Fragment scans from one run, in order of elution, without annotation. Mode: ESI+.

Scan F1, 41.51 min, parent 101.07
59.062 = 100;
60.046 = 6;
101.072 = 6;
83.087 = 3;
74.097 = 3;
55.055 = 2

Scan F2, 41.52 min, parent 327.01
98.985 = 100;
174.993 = 41;
251.000 = 12;
125.944 = 2

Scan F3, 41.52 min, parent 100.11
59.062 = 100;
83.086 = 17;
55.055 = 7;
60.046 = 6;
100.113 = 5;
58.030 = 1

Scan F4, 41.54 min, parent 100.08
59.062 = 100;
100.077 = 65;
83.087 = 19;
55.055 = 8;
60.046 = 6;
69.035 = 1

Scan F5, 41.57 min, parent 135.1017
73.066 = 100;
87.190 = 23;
89.904 = 21;
123.572 = 20;
74.750 = 20;
52.100 = 18;
69.220 = 18;
71.654 = 18;
70.042 = 17;
65.171 = 17

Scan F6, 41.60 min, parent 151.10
59.074 = 100;
89.061 = 39;
58.066 = 38

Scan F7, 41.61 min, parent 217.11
217.107 = 100;
173.081 = 47;
155.070 = 34;
111.045 = 19;
201.133 = 6;
128.041 = 4;
72.911 = 4

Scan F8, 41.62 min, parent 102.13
102.129 = 100;
59.062 = 96;
74.097 = 12;
60.046 = 8;
60.065 = 6;
74.061 = 4;
58.066 = 2;
60.058 = 2;
72.082 = 1

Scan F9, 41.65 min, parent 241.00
213.994 = 100;
232.004 = 32;
223.978 = 32;
132.126 = 18

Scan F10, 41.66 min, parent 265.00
241.988 = 100;
223.978 = 47;
256.004 = 32;
70.096 = 2;
66.994 = 1

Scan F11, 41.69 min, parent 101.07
59.062 = 100;
101.072 = 6;
60.046 = 5;
83.086 = 4;
74.098 = 2;
55.055 = 2;
60.065 = 2

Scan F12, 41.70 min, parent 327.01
98.985 = 100;
174.993 = 56;
251.001 = 20;
224.740 = 4;
165.969 = 4;
77.984 = 4;
79.031 = 3

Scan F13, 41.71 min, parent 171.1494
171.150 = 100;
89.072 = 54;
72.045 = 28;
83.086 = 7;
55.055 = 2

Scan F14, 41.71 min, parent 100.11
59.062 = 100;
83.087 = 10;
60.045 = 5;
55.055 = 4;
100.113 = 3

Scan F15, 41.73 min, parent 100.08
59.062 = 100;
100.077 = 55;
83.087 = 11;
60.046 = 6;
55.055 = 6;
58.030 = 1;
69.035 = 1

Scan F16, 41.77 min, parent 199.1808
74.097 = 100;
199.181 = 76;
100.077 = 34;
111.118 = 31;
69.071 = 24;
117.103 = 2;
158.087 = 2;
83.086 = 2;
102.955 = 2;
79.941 = 2

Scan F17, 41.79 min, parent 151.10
59.074 = 100;
89.061 = 96;
58.066 = 87;
93.071 = 79

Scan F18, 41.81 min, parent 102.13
59.062 = 100;
102.129 = 73;
74.098 = 11;
60.046 = 6;
60.065 = 6;
74.061 = 4;
58.066 = 3;
60.058 = 1

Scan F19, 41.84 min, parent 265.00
241.988 = 100;
223.978 = 48;
256.004 = 30;
123.130 = 2;
106.080 = 2;
202.010 = 2

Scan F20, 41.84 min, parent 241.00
213.994 = 100;
223.977 = 62;
232.004 = 35;
157.106 = 28;
81.115 = 24

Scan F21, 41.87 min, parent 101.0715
59.062 = 100;
60.046 = 7;
101.072 = 6;
83.086 = 2;
74.098 = 2;
60.065 = 2;
55.055 = 1

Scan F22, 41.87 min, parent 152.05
152.048 = 100;
59.074 = 22;
58.066 = 16;
89.061 = 6;
140.017 = 5;
117.105 = 4

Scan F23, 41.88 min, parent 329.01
98.985 = 100;
174.993 = 37;
176.990 = 15;
252.998 = 9;
212.841 = 4;
212.190 = 4;
250.937 = 4

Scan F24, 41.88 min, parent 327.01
98.985 = 100;
174.993 = 61;
251.001 = 20;
196.780 = 3;
81.019 = 3;
288.142 = 3;
78.928 = 3;
80.080 = 3;
199.884 = 3

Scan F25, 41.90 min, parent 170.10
170.097 = 100;
89.072 = 76;
72.045 = 32;
83.086 = 4;
145.063 = 3

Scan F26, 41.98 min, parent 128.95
62.983 = 100;
55.055 = 31;
86.098 = 26;
80.083 = 20;
72.918 = 19

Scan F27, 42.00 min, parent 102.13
59.062 = 100;
102.129 = 61;
74.097 = 9;
60.046 = 6;
60.065 = 4;
58.066 = 3;
74.061 = 2;
72.082 = 1;
60.059 = 1

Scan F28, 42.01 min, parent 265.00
241.988 = 100;
223.978 = 46;
256.004 = 34;
246.225 = 2;
105.939 = 2;
92.971 = 2

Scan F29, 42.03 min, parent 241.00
213.993 = 100;
232.004 = 89;
223.980 = 70;
197.040 = 53;
59.929 = 43

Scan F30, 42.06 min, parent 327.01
98.985 = 100;
174.993 = 44;
251.000 = 15;
178.928 = 3;
308.719 = 3

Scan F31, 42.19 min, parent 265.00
241.988 = 100;
223.978 = 41;
256.004 = 31;
234.243 = 2;
133.179 = 2

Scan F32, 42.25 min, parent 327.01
98.985 = 100;
174.993 = 65;
251.002 = 19;
141.055 = 4;
238.078 = 4

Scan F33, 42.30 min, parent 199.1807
74.097 = 100;
199.181 = 88;
100.076 = 33;
111.118 = 27;
69.071 = 23;
72.045 = 3;
175.986 = 2;
75.101 = 2;
121.102 = 2

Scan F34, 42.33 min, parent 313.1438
91.055 = 100;
149.024 = 37;
272.971 = 13;
191.887 = 8;
220.093 = 7;
276.179 = 7;
62.000 = 5

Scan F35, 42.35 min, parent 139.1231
139.124 = 100;
83.086 = 26;
116.987 = 12;
134.997 = 10;
98.976 = 8;
115.912 = 6;
98.984 = 5;
81.005 = 5;
68.966 = 5

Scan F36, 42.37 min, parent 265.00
241.988 = 100;
223.978 = 41;
256.004 = 38;
222.872 = 2;
187.835 = 2;
88.118 = 2;
99.012 = 2;
53.960 = 2

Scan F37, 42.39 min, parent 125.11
125.108 = 100;
111.021 = 21;
69.046 = 2;
70.023 = 2;
59.911 = 2

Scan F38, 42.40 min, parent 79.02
79.022 = 100;
63.999 = 70;
61.012 = 22;
62.020 = 3;
69.417 = 2;
72.855 = 1

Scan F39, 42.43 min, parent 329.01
98.985 = 100;
174.993 = 36;
176.990 = 17;
252.999 = 14;
251.000 = 7;
86.098 = 4;
246.745 = 3;
127.876 = 3;
185.190 = 3;
109.102 = 3;
75.924 = 3;
69.087 = 3

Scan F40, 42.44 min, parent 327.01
98.985 = 100;
174.993 = 58;
251.002 = 18;
184.067 = 4

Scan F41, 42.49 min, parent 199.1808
74.097 = 100;
199.182 = 82;
111.118 = 37;
100.077 = 32;
69.071 = 21;
83.087 = 3;
72.046 = 3

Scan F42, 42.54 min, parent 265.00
241.988 = 100;
223.978 = 50;
256.004 = 39;
113.106 = 2;
212.119 = 2;
71.016 = 2;
103.024 = 2;
60.023 = 2

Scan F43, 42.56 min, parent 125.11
125.108 = 100;
111.021 = 40;
54.081 = 3

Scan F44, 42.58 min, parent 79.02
79.022 = 100;
63.999 = 80;
61.012 = 26;
62.020 = 3;
62.991 = 2;
57.940 = 1;
62.347 = 1

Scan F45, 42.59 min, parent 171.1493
171.150 = 100;
89.072 = 55;
72.045 = 27;
83.087 = 5

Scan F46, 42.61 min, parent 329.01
98.985 = 100;
174.993 = 36;
176.990 = 12;
252.997 = 6;
219.037 = 4;
132.159 = 3;
52.009 = 3

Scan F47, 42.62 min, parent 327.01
98.985 = 100;
174.993 = 42;
251.001 = 15;
241.144 = 3;
298.829 = 3;
232.957 = 3;
242.744 = 3;
61.906 = 2;
120.046 = 2;
67.030 = 2

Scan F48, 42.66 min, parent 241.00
213.994 = 100;
73.029 = 64;
232.005 = 41;
168.069 = 35

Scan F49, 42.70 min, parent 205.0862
149.024 = 100;
116.053 = 14;
57.071 = 14;
62.983 = 2

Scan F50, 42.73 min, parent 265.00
241.988 = 100;
223.978 = 43;
256.004 = 30;
201.836 = 2

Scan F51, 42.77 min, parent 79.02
79.022 = 100;
63.999 = 77;
61.012 = 20;
62.020 = 6;
62.991 = 2;
62.669 = 1

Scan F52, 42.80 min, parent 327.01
98.985 = 100;
174.993 = 48;
251.001 = 17;
173.897 = 3;
161.935 = 3;
85.930 = 3

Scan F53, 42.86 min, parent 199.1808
74.097 = 100;
199.182 = 65;
100.077 = 38;
69.071 = 23;
111.118 = 19;
75.100 = 2;
83.087 = 2;
175.061 = 2;
72.045 = 2;
66.906 = 2;
63.976 = 2;
83.885 = 2

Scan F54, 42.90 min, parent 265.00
241.988 = 100;
223.978 = 38;
256.004 = 23;
237.993 = 3;
245.054 = 2;
228.092 = 2;
227.841 = 2

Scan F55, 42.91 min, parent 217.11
217.107 = 100;
173.082 = 50;
155.071 = 37;
111.045 = 22;
208.995 = 4

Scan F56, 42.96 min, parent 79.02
79.022 = 100;
63.999 = 68;
61.012 = 19;
62.020 = 6;
62.991 = 1

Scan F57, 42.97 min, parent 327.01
98.985 = 100;
174.993 = 51;
251.001 = 17;
132.953 = 4;
125.126 = 4

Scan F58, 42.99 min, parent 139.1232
139.123 = 100;
83.087 = 28;
98.985 = 11;
134.996 = 5;
128.082 = 4

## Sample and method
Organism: Mesorhizobium_sp
Acquired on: Q Exactive
Study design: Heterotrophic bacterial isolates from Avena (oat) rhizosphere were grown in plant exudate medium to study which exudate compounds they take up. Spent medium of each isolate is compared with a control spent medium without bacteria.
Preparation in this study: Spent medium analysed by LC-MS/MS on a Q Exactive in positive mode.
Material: spent medium
Treatment: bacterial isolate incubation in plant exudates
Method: Q Exactive, positive mode, LC-MS/MS
Strain: URHA0056
Title: Avena isolates exudates uptake
